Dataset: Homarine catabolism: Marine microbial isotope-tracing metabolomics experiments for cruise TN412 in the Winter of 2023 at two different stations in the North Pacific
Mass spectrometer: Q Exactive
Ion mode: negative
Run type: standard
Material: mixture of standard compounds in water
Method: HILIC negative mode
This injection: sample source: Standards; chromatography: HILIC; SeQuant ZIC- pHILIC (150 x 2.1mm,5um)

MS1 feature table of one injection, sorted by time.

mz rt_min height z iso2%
174.067 2.47 1.6e5 - -
252.101 2.47 6.4e4 - -
100.003 2.47 6.2e4 - -
184.007 2.47 6.2e4 - -
61.004 2.48 6.9e4 - -
257.116 2.48 5.9e4 - -
65.997 2.50 5.3e5 - -
138.066 2.50 4.3e5 - -
110.043 2.50 1.9e5 - -
164.046 2.50 1.2e5 - -
139.062 2.50 7.4e4 - -
64.018 2.50 6.4e4 - -
149.054 2.50 5.8e4 - -
90.009 2.52 5.0e5 - -
95.024 2.52 4.9e5 - -
108.019 2.52 3.3e5 - -
69.008 2.52 2.8e5 - -
190.073 2.52 2.1e5 - -
94.029 2.52 1.8e5 - -
104.024 2.52 1.8e5 - -
133.059 2.52 1.8e5 - -
152.046 2.52 1.6e5 - -
166.062 2.52 1.5e5 - -
94.040 2.52 1.5e5 - -
203.093 2.52 1.3e5 - -
117.019 2.52 1.1e5 - -
76.003 2.52 8.9e4 - -
172.070 2.52 8.7e4 - -
242.105 2.52 8.0e4 - -
251.105 2.52 7.3e4 - -
160.070 2.52 7.1e4 - -
163.070 2.52 6.7e4 - -
132.039 2.52 6.6e4 - -
149.071 2.52 6.3e4 - -
212.018 2.52 6.2e4 - -
141.066 2.52 5.7e4 - -
149.082 2.53 9.7e4 - -
134.054 2.53 6.7e4 - -
66.017 2.55 7.3e4 - -
215.094 2.55 6.1e4 - -
76.987 2.56 3.9e5 - -
73.016 2.56 1.1e5 - -
197.083 2.56 6.7e4 - -
137.054 2.56 6.0e4 - -
61.017 2.58 2.2e5 - -
115.029 2.58 1.5e5 - -
172.051 2.58 7.3e4 - -
255.100 2.58 7.3e4 - -
63.999 2.58 6.7e4 - -
61.036 2.58 6.6e4 - -
164.057 2.59 7.1e4 - -
61.017 2.63 3.8e5 - -
61.998 2.67 1.3e5 - -
120.043 2.67 8.0e4 - -
115.039 2.69 5.6e4 - -
241.084 2.70 5.6e4 - -
123.067 2.72 1.9e5 - -
110.043 2.72 1.8e5 - -
230.105 2.72 1.2e5 - -
146.046 2.72 1.0e5 - -
72.992 2.72 6.4e4 - -
170.047 2.72 6.0e4 - -
162.030 2.72 5.9e4 - -
182.047 2.72 5.9e4 - -
192.089 2.72 5.5e4 - -
172.070 2.76 7.5e4 - -
110.071 2.76 6.1e4 - -
96.032 2.76 5.6e4 - -
206.046 2.78 5.6e4 - -
71.013 2.78 5.5e4 - -
122.035 2.84 6.1e5 - -
107.024 2.84 4.7e5 - -
121.040 2.84 4.1e5 - -
184.062 2.84 2.3e5 - -
160.062 2.84 2.2e5 - -
107.037 2.84 1.8e5 - -
84.019 2.84 1.8e5 - -
117.020 2.84 1.6e5 - -
109.051 2.84 1.5e5 - -
204.089 2.84 1.4e5 - -
239.105 2.84 1.1e5 - -
148.070 2.84 8.4e4 - -
108.032 2.84 7.9e4 - -
224.094 2.84 7.5e4 - -
66.017 2.84 7.3e4 - -
158.055 2.84 7.2e4 - -
97.003 2.84 7.0e4 - -
149.054 2.84 6.7e4 - -
187.081 2.84 6.1e4 - -
120.043 2.84 5.7e4 - -
170.046 2.84 5.5e4 - -
114.935 2.86 8.4e4 - -
176.057 2.89 1.0e5 - -
137.054 2.89 6.4e4 - -
175.098 2.89 5.7e4 - -
71.013 2.92 7.0e4 - -
135.038 2.92 6.1e4 - -
115.003 2.92 5.6e4 - -
123.030 2.92 5.5e4 - -
111.055 2.94 6.0e5 - -
124.059 2.94 7.1e4 - -
96.008 2.95 1.1e5 - -
61.027 2.95 8.0e4 - -
162.959 2.97 6.2e4 - -
68.024 2.97 5.9e4 - -
121.029 2.98 2.0e5 - -
63.999 3.00 6.2e4 - -
146.965 3.04 9.0e4 - -
170.996 3.04 6.3e4 - -
61.017 3.09 2.1e5 - -
96.976 3.12 6.8e4 - -
116.927 3.17 3.7e5 - -
239.140 3.17 6.3e4 - -
117.928 3.17 5.5e4 - -
169.014 3.18 1.5e5 - -
61.036 3.20 8.0e4 - -
154.087 3.20 7.2e4 - -
231.100 3.21 5.5e4 - -
165.041 3.23 6.2e4 - -
82.048 3.24 5.7e4 - -
76.987 3.26 4.8e5 - -
119.060 3.26 3.5e5 - -
213.089 3.26 2.6e5 - -
146.035 3.26 1.9e5 - -
210.078 3.26 1.7e5 - -
204.089 3.26 1.6e5 - -
150.030 3.26 1.4e5 - -
93.045 3.26 1.3e5 - -
94.004 3.26 9.9e4 - -
179.093 3.26 7.2e4 - -
172.051 3.26 6.3e4 - -
96.056 3.27 5.4e5 - -
107.024 3.27 4.8e5 - -
138.066 3.27 4.7e5 1 -
135.067 3.27 3.6e5 - -
172.062 3.27 3.5e5 - -
198.078 3.27 3.3e5 - -
108.019 3.27 3.3e5 - -
116.024 3.27 3.2e5 - -
185.083 3.27 2.2e5 - -
165.077 3.27 2.1e5 - -
173.046 3.27 2.1e5 - -
135.030 3.27 1.6e5 - -
176.082 3.27 1.5e5 - -
188.057 3.27 1.4e5 - -
117.020 3.27 1.4e5 - -
138.030 3.27 1.3e5 - -
166.062 3.27 1.2e5 - -
149.082 3.27 1.1e5 - -
176.057 3.27 9.5e4 - -
148.070 3.27 9.1e4 - -
192.089 3.27 8.0e4 - -
224.094 3.27 7.6e4 - -
154.061 3.27 7.4e4 - -
185.046 3.27 7.1e4 - -
135.019 3.27 7.1e4 - -
132.019 3.27 6.9e4 - -
199.098 3.27 6.3e4 - -
170.072 3.27 6.0e4 - -
149.035 3.27 5.8e4 - -
108.044 3.27 5.8e4 - -
100.003 3.27 5.8e4 - -
217.084 3.27 5.8e4 - -
88.039 3.27 5.6e4 - -
97.040 3.29 3.3e5 - -
137.035 3.29 1.9e5 - -
191.093 3.29 1.9e5 - -
84.019 3.29 1.9e5 - -
160.062 3.29 1.9e5 - -
94.040 3.29 1.8e5 - -
104.024 3.29 1.7e5 - -
125.071 3.29 1.4e5 - -
169.051 3.29 1.3e5 - -
137.046 3.29 1.2e5 - -
153.981 3.29 1.1e5 - -
160.070 3.29 9.0e4 - -
164.065 3.29 7.9e4 - -
176.094 3.29 7.4e4 - -
64.018 3.29 6.8e4 - -
180.077 3.29 6.5e4 - -
176.046 3.29 6.0e4 - -
108.039 3.31 1.7e5 - -
149.071 3.31 7.7e4 - -
125.015 3.31 7.3e4 - -
151.070 3.31 7.0e4 - -
80.011 3.31 6.8e4 - -
251.105 3.31 6.5e4 - -
146.024 3.31 6.5e4 - -
269.014 3.31 6.2e4 - -
79.956 3.32 5.2e5 - -
125.007 3.32 4.4e5 - -
133.040 3.32 2.1e5 - -
156.056 3.32 1.8e5 - -
119.024 3.32 1.7e5 - -
142.040 3.32 1.6e5 - -
196.062 3.32 1.5e5 - -
188.094 3.32 1.4e5 - -
147.030 3.32 1.1e5 - -
237.089 3.32 1.1e5 - -
230.105 3.32 9.9e4 - -
124.010 3.32 8.4e4 - -
172.070 3.32 8.3e4 - -
226.110 3.32 8.0e4 - -
255.100 3.32 7.5e4 - -
103.029 3.32 7.0e4 - -
215.094 3.32 6.0e4 - -
218.068 3.32 5.5e4 - -
158.035 3.34 9.7e4 - -
187.081 3.34 8.4e4 - -
170.047 3.34 6.9e4 - -
158.054 3.34 6.8e4 - -
199.062 3.34 6.4e4 - -
213.074 3.35 1.7e5 - -
61.036 3.35 5.7e4 - -
124.014 3.37 3.4e5 - -
74.024 3.39 2.7e5 - -
227.202 3.42 7.0e4 - -
139.062 3.42 6.5e4 - -
145.069 3.43 1.3e5 - -
272.083 3.43 7.4e4 - -
129.045 3.43 6.2e4 - -
61.115 3.45 2.1e5 - -
61.998 3.45 1.1e5 - -
171.138 3.45 6.2e4 - -
61.001 3.46 4.5e5 - -
87.044 3.46 3.0e5 - -
114.935 3.46 6.7e4 - -
135.970 3.49 6.8e4 - -
186.067 3.51 5.6e4 - -
61.002 3.52 3.2e5 - -
76.987 3.52 3.1e5 - -
94.040 3.52 1.4e5 - -
214.109 3.52 1.0e5 - -
242.105 3.52 7.2e4 - -
115.014 3.52 6.3e4 - -
215.105 3.52 6.1e4 - -
119.043 3.52 5.9e4 - -
117.020 3.54 1.1e5 - -
227.105 3.54 9.9e4 - -
66.017 3.54 9.0e4 - -
64.018 3.54 6.9e4 - -
184.007 3.54 6.4e4 - -
149.059 3.55 1.4e5 - -
211.058 3.55 8.7e4 - -
83.032 3.55 5.8e4 - -
116.034 3.55 5.7e4 - -
215.094 3.55 5.5e4 - -
61.017 3.58 3.5e5 - -
61.004 3.58 7.5e4 - -
239.105 3.60 1.2e5 - -
266.116 3.60 6.4e4 - -
172.051 3.60 6.3e4 - -
143.082 3.60 5.9e4 - -
97.040 3.65 2.7e5 - -
117.020 3.66 1.1e5 - -
182.047 3.68 7.8e4 - -
63.999 3.68 7.4e4 - -
197.083 3.69 7.3e4 - -
217.084 3.69 6.0e4 - -
121.029 3.72 8.0e4 - -
135.019 3.72 6.2e4 - -
61.017 3.74 2.4e5 - -
227.202 3.74 7.4e4 - -
188.939 3.75 5.7e4 - -
61.004 3.77 6.0e4 - -
185.046 3.80 6.5e4 - -
139.050 3.86 1.2e5 - -
61.036 3.88 7.4e4 - -
177.041 3.88 6.4e4 - -
160.070 3.88 6.3e4 - -
134.046 3.88 5.6e4 - -
207.088 3.88 5.5e4 - -
176.046 3.89 6.3e4 - -
134.054 3.91 7.2e4 - -
115.039 3.91 6.2e4 - -
93.028 3.92 1.2e5 - -
64.018 3.92 9.8e4 - -
123.030 3.92 9.6e4 - -
187.098 3.92 8.6e4 - -
149.071 3.92 7.9e4 - -
114.935 3.92 7.7e4 - -
179.093 3.92 7.3e4 - -
129.045 3.92 7.2e4 - -
126.066 3.92 7.0e4 - -
251.105 3.92 7.0e4 - -
160.087 3.92 6.7e4 - -
175.098 3.92 6.4e4 - -
240.100 3.92 5.9e4 - -
186.067 3.92 5.5e4 - -
61.001 3.94 3.3e5 - -
64.005 3.94 6.4e4 - -
126.030 3.99 7.6e4 - -
114.935 3.99 6.2e4 - -
96.019 3.99 6.0e4 - -
136.990 4.00 1.0e5 - -
158.046 4.02 2.1e5 - -
155.035 4.02 1.1e5 - -
191.057 4.02 9.5e4 - -
66.017 4.02 8.3e4 - -
223.074 4.02 8.3e4 - -
115.014 4.02 6.8e4 - -
215.094 4.02 6.7e4 - -
220.084 4.02 6.3e4 - -
206.046 4.02 6.3e4 - -
156.056 4.03 2.0e5 - -
131.043 4.03 1.3e5 - -
143.035 4.03 1.3e5 - -
117.020 4.03 1.2e5 - -
180.077 4.03 8.2e4 - -
92.026 4.05 5.5e4 - -
188.939 4.06 5.9e4 - -
61.017 4.08 1.3e5 - -
115.003 4.08 5.7e4 - -
68.995 4.09 6.0e4 - -
112.022 4.20 1.2e5 - -
61.036 4.20 8.7e4 - -
164.057 4.20 8.1e4 - -
188.083 4.20 5.7e4 - -
64.005 4.20 5.5e4 - -
114.935 4.22 6.0e4 - -
69.008 4.25 3.6e5 - -
73.016 4.25 1.7e5 - -
192.089 4.25 6.9e4 - -
149.035 4.25 6.8e4 - -
93.019 4.25 6.2e4 - -
220.084 4.25 5.6e4 - -
162.078 4.28 3.0e5 - -
164.082 4.28 2.6e5 - -
183.067 4.28 2.0e5 - -
155.036 4.28 1.0e5 - -
61.004 4.28 7.7e4 - -
160.087 4.28 6.0e4 - -
175.062 4.29 5.3e5 - -
133.040 4.29 2.5e5 - -
122.071 4.29 1.9e5 - -
241.084 4.29 9.1e4 - -
151.050 4.29 8.9e4 - -
148.087 4.29 7.7e4 - -
107.060 4.29 7.3e4 - -
149.071 4.29 7.2e4 - -
92.026 4.29 6.6e4 - -
123.030 4.29 6.6e4 - -
148.070 4.29 6.4e4 - -
61.017 4.34 4.1e5 - -
215.105 4.37 6.9e4 - -
151.070 4.37 6.8e4 - -
135.038 4.37 6.6e4 - -
184.007 4.37 6.1e4 - -
61.036 4.38 7.2e4 - -
108.044 4.40 7.4e4 - -
108.019 4.41 4.1e5 - -
178.073 4.41 7.9e4 - -
68.024 4.41 7.5e4 - -
170.996 4.41 7.2e4 - -
126.066 4.41 6.0e4 - -
226.110 4.41 5.7e4 - -
175.098 4.43 7.1e4 - -
71.013 4.43 6.2e4 - -
226.085 4.43 5.9e4 - -
80.916 4.43 5.6e4 - -
168.077 4.44 6.3e4 - -
96.959 4.46 6.0e5 - -
61.027 4.46 9.7e4 - -
129.091 4.46 6.8e4 - -
266.116 4.46 6.2e4 - -
336.328 4.52 9.5e4 - -
96.976 4.52 8.2e4 - -
134.046 4.55 1.6e5 - -
64.005 4.55 6.7e4 - -
101.035 4.55 5.5e4 - -
82.953 4.58 1.5e5 - -
126.066 4.58 7.0e4 - -
171.138 4.58 5.7e4 - -
79.029 4.60 1.6e5 - -
123.011 4.60 1.2e5 - -
293.177 4.60 6.2e4 - -
187.098 4.60 5.9e4 - -
206.046 4.60 5.5e4 - -
80.024 4.61 6.5e4 - -
217.084 4.61 6.3e4 - -
108.032 4.61 5.7e4 - -
61.017 4.63 1.8e5 - -
218.068 4.78 6.0e4 - -
67.029 4.80 4.3e5 - -
127.050 4.80 1.6e5 - -
137.046 4.80 1.5e5 - -
149.082 4.80 1.1e5 - -
215.068 4.80 7.1e4 - -
144.056 4.81 5.5e5 1 29
173.083 4.81 4.9e5 - -
121.040 4.81 4.8e5 - -
89.013 4.81 4.6e5 - -
97.040 4.81 4.1e5 - -
116.024 4.81 4.1e5 - -
198.078 4.81 3.9e5 - -
161.083 4.81 3.9e5 - -
135.067 4.81 3.7e5 - -
160.051 4.81 3.3e5 - -
190.073 4.81 3.2e5 - -
202.073 4.81 3.1e5 - -
